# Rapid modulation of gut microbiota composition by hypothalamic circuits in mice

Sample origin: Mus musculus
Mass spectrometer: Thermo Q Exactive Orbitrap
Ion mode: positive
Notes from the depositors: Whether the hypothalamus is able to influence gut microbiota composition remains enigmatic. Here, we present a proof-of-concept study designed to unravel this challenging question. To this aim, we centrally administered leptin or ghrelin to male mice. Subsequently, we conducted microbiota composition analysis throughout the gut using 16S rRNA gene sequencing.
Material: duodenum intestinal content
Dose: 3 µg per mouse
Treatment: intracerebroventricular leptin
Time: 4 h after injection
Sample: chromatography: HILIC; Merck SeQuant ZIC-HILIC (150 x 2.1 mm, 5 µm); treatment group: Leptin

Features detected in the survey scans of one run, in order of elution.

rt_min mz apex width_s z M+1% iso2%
17.82 141.1134 6.0e5 122 - - -
17.82 278.1279 7.1e4 32 - - -
17.82 265.0904 6.8e4 22 - - -
17.82 333.1876 6.7e4 26 - - -
17.82 142.9386 5.6e4 199 - - -
17.82 336.2439 4.2e4 13 - - -
17.82 138.1024 3.7e4 45 - - -
17.82 194.0482 3.7e4 122 - - -
17.88 114.0625 3.4e5 103 - - -
17.88 331.1972 1.3e5 19 - - -
17.88 105.0740 4.3e4 116 - - -
17.88 136.0426 4.1e4 64 - - -
17.88 485.2098 3.9e4 16 - - -
17.88 121.0761 3.7e4 70 - - -
17.88 73.0842 3.3e4 42 - - -
17.88 85.0761 3.3e4 286 - - -
17.88 353.2679 3.2e4 61 - - -
17.88 135.0877 3.2e4 29 - - -
17.88 118.0906 3.1e4 45 - - -
17.88 223.9615 3.1e4 42 - - -
17.93 246.1558 1.4e6 13 1 8 -
17.93 83.0403 1.4e5 93 - - -
17.93 513.3092 1.3e5 16 2 60 -
17.93 230.1861 4.9e4 363 - - -
17.93 175.0865 4.1e4 26 - - -
17.98 110.0600 1.2e5 90 - - -
17.98 150.0774 5.9e4 45 - - -
17.98 167.1179 4.7e4 55 - - -
17.98 181.0719 4.3e4 131 - - -
18.03 79.9898 6.7e5 35 - - -
18.03 319.1973 1.8e5 13 - - -
18.03 123.0854 1.7e5 739 - - -
18.03 302.2435 1.2e5 13 - - -
18.03 81.0428 1.0e5 55 - - -
18.03 317.1928 4.7e4 26 - - -
18.03 636.5546 4.5e4 581 - - -
18.03 226.9360 3.7e4 61 - - -
18.03 164.1070 3.7e4 482 - - -
18.03 113.0903 3.5e4 179 - - -
18.03 95.0635 3.2e4 42 - - -
18.03 226.1548 3.1e4 106 - - -
18.09 276.1664 1.7e6 16 1 9 -
18.09 83.0806 1.4e5 32 - - -
18.09 275.1711 7.7e4 19 - - -
18.09 231.1701 5.5e4 71 - - -
18.09 155.0752 3.7e4 35 - - -
18.09 166.0724 3.4e4 35 - - -
18.14 170.1651 8.1e5 16 - - -
18.14 349.2077 3.3e5 16 - - -
18.14 232.1402 3.1e5 13 - - -
18.14 81.0472 1.0e5 74 - - -
18.14 250.1218 4.6e4 38 - - -
18.14 90.0579 4.5e4 22 - - -
18.14 81.0644 4.0e4 45 - - -
18.14 318.2029 3.3e4 16 - - -
18.19 305.1815 1.9e5 13 - - -
18.19 199.1429 1.5e5 13 - - -
18.19 367.1719 4.2e4 22 - - -
18.19 95.0240 4.1e4 106 - - -
18.19 345.2129 3.7e4 16 - - -
18.19 406.2946 3.6e4 74 - - -
18.19 219.1127 3.2e4 71 - - -
18.30 218.1499 7.9e5 16 1 9 -
18.30 240.1317 1.1e5 13 - - -
18.35 289.1616 2.0e5 16 - - -
18.41 83.0400 1.4e5 158 - - -
18.41 363.1983 6.1e4 19 - - -
18.41 131.1204 3.4e4 125 - - -
18.46 248.1603 1.8e6 13 1 11 -
18.46 161.1284 1.4e6 16 1 7 -
18.46 79.9898 6.6e5 96 - - -
18.46 270.1421 2.7e5 13 - - -
18.46 572.2421 1.9e5 16 1 26 -
18.46 594.2245 5.5e4 16 - - -
18.46 175.1192 4.8e4 39 - - -
18.46 122.0709 4.3e4 52 - - -
18.46 373.3137 4.2e4 302 - - -
18.52 84.0574 3.8e5 315 - - -
18.52 204.1342 3.6e5 16 - - -
18.52 139.0978 1.9e5 19 - - -
18.52 110.0600 1.1e5 29 - - -
18.52 114.0997 9.3e4 52 - - -
18.52 246.1809 8.3e4 13 - - -
18.52 115.0725 4.3e4 125 - - -
18.52 81.0644 3.7e4 103 - - -
18.52 114.0770 3.2e4 90 - - -
18.52 256.1753 3.2e4 32 - - -
18.57 262.1507 1.1e6 16 1 10 -
18.57 284.1328 1.1e5 13 - - -
18.57 97.0396 7.1e4 929 - - -
18.57 198.0041 3.1e4 23 - - -
18.62 246.1559 3.5e5 13 - - -
18.68 82.9449 4.7e4 129 - - -
18.73 206.1519 5.3e5 19 2 21 -
18.73 218.1498 4.3e5 16 - - -
18.73 114.0627 2.4e5 19 - - -
18.73 261.1555 1.8e5 16 - - -
18.73 341.1564 1.7e5 19 - - -
18.73 114.0336 1.1e5 161 - - -
18.73 283.1375 5.7e4 13 - - -
